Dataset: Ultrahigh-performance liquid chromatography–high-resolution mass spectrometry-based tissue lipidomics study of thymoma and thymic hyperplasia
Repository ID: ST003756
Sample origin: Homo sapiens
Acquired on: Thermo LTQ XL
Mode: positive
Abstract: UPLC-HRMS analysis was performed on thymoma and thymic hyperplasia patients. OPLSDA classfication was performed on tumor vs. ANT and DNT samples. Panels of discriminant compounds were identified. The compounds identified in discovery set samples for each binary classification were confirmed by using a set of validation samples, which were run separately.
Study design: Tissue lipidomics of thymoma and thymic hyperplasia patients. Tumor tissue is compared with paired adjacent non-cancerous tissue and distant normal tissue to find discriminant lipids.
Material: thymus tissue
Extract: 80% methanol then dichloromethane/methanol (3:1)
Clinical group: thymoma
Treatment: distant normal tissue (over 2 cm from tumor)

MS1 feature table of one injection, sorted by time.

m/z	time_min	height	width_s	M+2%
840.707	15.83	3.9e3	12	-
920.735	15.83	3.0e3	13	-
102.369	15.85	1.1e4	4	-
664.657	15.85	6.5e3	12	-
794.574	15.85	3.9e3	9	-
851.750	15.85	3.8e3	30	-
854.706	15.85	3.7e3	44	-
698.664	15.85	2.9e3	8	-
102.091	15.87	5.6e4	180	-
892.737	15.87	3.7e4	8	-
920.767	15.87	2.5e4	6	21
948.339	15.87	2.0e4	8	71
102.258	15.87	1.5e4	4	-
867.725	15.87	5.2e3	13	-
810.715	15.87	5.0e3	44	-
910.806	15.87	4.0e3	16	-
139.049	15.87	3.8e3	18	-
841.705	15.87	3.5e3	9	-
883.740	15.87	3.0e3	9	-
696.684	15.87	2.9e3	14	-
116.143	15.88	6.3e4	181	-
1179.826	15.88	8.7e3	9	-
802.689	15.88	7.8e3	19	-
757.630	15.88	6.8e3	29	-
143.154	15.88	6.1e3	45	-
838.747	15.88	5.3e3	61	-
712.643	15.90	4.7e4	10	10
920.825	15.90	2.5e4	30	-
776.673	15.90	9.3e3	17	-
196.759	15.90	8.8e3	5	-
1055.294	15.90	7.3e3	7	47
696.647	15.90	5.6e3	18	-
429.354	15.90	3.7e3	14	-
628.600	15.90	3.4e3	13	-
299.305	15.90	3.0e3	12	-
1054.292	15.92	6.5e3	6	-
866.722	15.94	6.9e3	17	-
897.756	15.94	4.5e3	12	-
188.128	15.94	4.4e3	75	-
768.693	15.94	4.0e3	11	-
